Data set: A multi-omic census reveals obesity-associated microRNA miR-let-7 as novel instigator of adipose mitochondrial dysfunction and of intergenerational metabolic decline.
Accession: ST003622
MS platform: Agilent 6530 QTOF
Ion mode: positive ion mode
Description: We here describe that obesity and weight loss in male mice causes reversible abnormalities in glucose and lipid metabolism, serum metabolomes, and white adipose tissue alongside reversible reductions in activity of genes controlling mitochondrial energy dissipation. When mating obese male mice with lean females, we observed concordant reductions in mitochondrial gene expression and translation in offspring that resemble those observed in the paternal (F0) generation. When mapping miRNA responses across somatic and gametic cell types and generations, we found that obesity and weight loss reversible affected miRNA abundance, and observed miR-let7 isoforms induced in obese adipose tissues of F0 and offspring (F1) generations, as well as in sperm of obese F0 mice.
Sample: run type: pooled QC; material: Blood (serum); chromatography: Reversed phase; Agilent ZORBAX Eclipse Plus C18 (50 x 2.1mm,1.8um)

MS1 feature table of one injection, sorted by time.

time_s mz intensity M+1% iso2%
59 125.021 1.2e3 - -
59 316.110 1.1e3 - -
59 498.832 8.5e2 - -
59 428.695 8.2e2 - -
59 798.412 7.6e2 - -
59 60.079 7.4e2 - -
59 320.229 2.1e3 32 -
59 471.060 1.9e3 - -
59 137.068 1.6e3 - -
59 157.096 1.1e3 - -
59 129.066 9.4e2 - -
60 449.076 2.9e3 24 -
60 493.042 1.6e3 - -
60 315.163 1.4e3 - -
60 515.020 1.3e3 - -
60 158.041 1.1e3 - -
60 165.094 9.7e2 - -
60 332.751 8.2e2 - -
60 572.979 7.3e2 - -
60 612.749 7.1e2 - -
60 83.022 4.0e3 - -
60 90.055 3.2e3 - -
60 176.041 2.6e3 - -
60 285.130 1.7e3 - -
60 298.101 1.2e3 - -
60 272.797 1.1e3 - -
60 282.171 9.8e2 - -
60 222.885 9.6e2 - -
60 270.799 9.2e2 - -
60 334.936 7.4e2 - -
60 276.119 2.0e3 - -
60 212.018 9.6e2 - -
60 282.841 8.6e2 - -
60 264.146 8.4e2 - -
60 429.089 7.3e2 - -
60 334.122 7.3e2 - -
61 104.070 4.1e3 - -
61 58.066 1.5e3 - -
61 206.045 1.2e3 - -
61 160.036 8.9e2 - -
61 335.096 7.9e2 - -
61 115.039 2.8e3 - -
61 251.159 1.3e3 - -
61 209.018 1.3e3 - -
61 244.079 1.1e3 - -
61 275.952 7.7e2 - -
62 258.863 7.8e2 - -
62 273.052 1.9e3 - -
62 173.042 1.1e3 - -
62 498.837 9.0e2 - -
62 158.962 8.7e2 - -
62 390.711 8.0e2 - -
62 398.756 7.4e2 - -
62 188.128 2.7e3 - -
62 273.048 1.8e3 - -
62 344.985 1.8e3 - -
62 103.039 1.6e3 - -
62 220.029 1.1e3 - -
62 396.209 9.7e2 - -
62 488.660 8.7e2 - -
62 241.019 8.4e2 - -
62 137.071 8.3e2 - -
62 460.897 7.7e2 - -
62 446.675 7.3e2 - -
63 314.780 1.8e3 - -
63 271.041 1.3e3 - -
63 221.032 1.3e3 - -
63 380.217 1.2e3 - -
63 98.059 9.6e2 - -
63 65.022 8.3e2 - -
63 328.758 7.4e2 - -
63 250.153 3.3e3 - -
63 141.067 2.9e3 - -
63 206.896 1.8e3 - -
63 145.054 1.6e3 - -
63 247.130 1.2e3 - -
63 231.139 1.1e3 - -
63 456.714 9.6e2 - -
63 578.817 8.3e2 - -
63 959.965 7.4e2 - -
63 129.078 2.6e3 - -
63 282.836 1.5e3 - -
63 224.876 1.1e3 - -
63 404.941 1.0e3 - -
63 520.855 9.5e2 - -
63 114.893 9.3e2 - -
63 548.615 8.4e2 - -
63 369.005 8.2e2 - -
63 171.077 8.2e2 - -
63 98.988 7.1e2 - -
64 180.123 4.0e3 - -
64 170.030 1.7e3 - -
64 338.798 9.6e2 - -
64 238.855 9.0e2 - -
64 197.095 8.5e2 - -
64 347.026 8.4e2 - -
64 453.994 7.5e2 - -
64 176.164 4.0e3 - -
64 222.881 2.5e3 - -
64 155.055 2.3e3 - -
64 402.941 1.8e3 - -
64 180.897 1.7e3 - -
64 398.754 1.0e3 - -
64 518.858 9.9e2 - -
64 340.796 9.6e2 - -
64 458.713 8.8e2 - -
64 277.105 7.9e2 - -
64 247.022 1.5e3 - -
64 259.098 1.0e3 - -
64 134.112 8.6e2 - -
64 113.021 8.3e2 - -
65 225.035 4.0e3 - -
65 119.016 2.4e3 - -
65 120.988 1.7e3 - -
65 282.838 1.3e3 - -
65 221.029 9.7e2 - -
65 148.934 7.0e2 - -
65 150.112 2.7e3 - -
65 130.081 1.6e3 - -
65 276.123 1.4e3 - -
65 156.074 2.3e3 - -
65 107.089 1.7e3 - -
65 158.962 1.5e3 - -
65 529.934 1.0e3 - -
65 217.118 1.0e3 - -
65 224.127 8.1e2 - -
66 120.067 2.7e3 - -
66 90.977 2.5e3 - -
66 572.094 1.9e3 - -
66 293.170 1.5e3 - -
66 216.922 1.2e3 - -
66 649.877 7.9e2 - -
66 177.132 7.3e2 - -
66 509.950 2.2e3 - -
66 533.965 1.7e3 - -
66 717.115 1.5e3 - -
66 567.907 1.2e3 - -
66 531.929 9.0e2 - -
66 625.863 9.0e2 - -
66 465.152 8.0e2 - -
66 819.032 7.5e2 - -
66 460.021 7.5e2 - -
66 230.990 7.1e2 - -
66 449.993 4.2e3 20 37
66 212.103 3.3e3 - -
66 507.951 2.6e3 - -
66 511.984 2.3e3 - -
66 414.014 1.6e3 - -
66 490.003 1.4e3 - -
66 106.170 1.3e3 - -
66 739.097 1.3e3 - -
66 142.046 1.2e3 - -
66 465.976 1.1e3 - -
66 565.910 9.2e2 - -
66 471.976 8.0e2 - -
66 106.198 7.6e2 - -
66 306.856 7.1e2 - -
67 165.013 1.8e3 - -
67 189.158 1.2e3 - -
67 484.277 1.1e3 - -
67 142.049 9.9e2 - -
67 591.922 9.3e2 - -
67 130.122 1.2e3 - -
67 205.060 1.1e3 - -
67 523.932 8.1e2 - -
67 145.052 1.5e3 - -
67 324.032 1.0e3 - -
67 88.076 9.5e2 - -
68 509.159 9.7e2 - -
68 361.172 8.5e2 - -
68 118.202 8.3e2 - -
68 487.178 3.9e3 28 -
68 282.049 2.5e3 23 -
68 247.165 1.6e3 - -
68 174.085 1.6e3 - -
68 197.055 1.1e3 - -
68 277.107 8.0e2 - -
68 357.153 2.1e3 - -
68 133.082 2.0e3 - -
68 375.159 1.3e3 - -
68 261.010 1.2e3 - -
68 198.091 8.3e2 - -
68 468.005 7.9e2 - -
68 276.124 7.6e2 - -
69 231.166 1.6e3 - -
69 274.911 1.4e3 - -
69 158.117 9.6e2 - -
69 570.016 8.3e2 - -
69 258.934 2.9e3 - -
69 141.066 2.1e3 - -
69 121.170 1.2e3 - -
69 332.874 8.2e2 - -
69 248.113 2.2e3 - -
69 298.948 1.8e3 - -
69 215.016 1.8e3 - -
69 381.038 1.7e3 - -
69 375.053 1.4e3 - -
69 387.044 1.1e3 - -
69 316.907 8.3e2 - -
69 505.994 7.6e2 - -
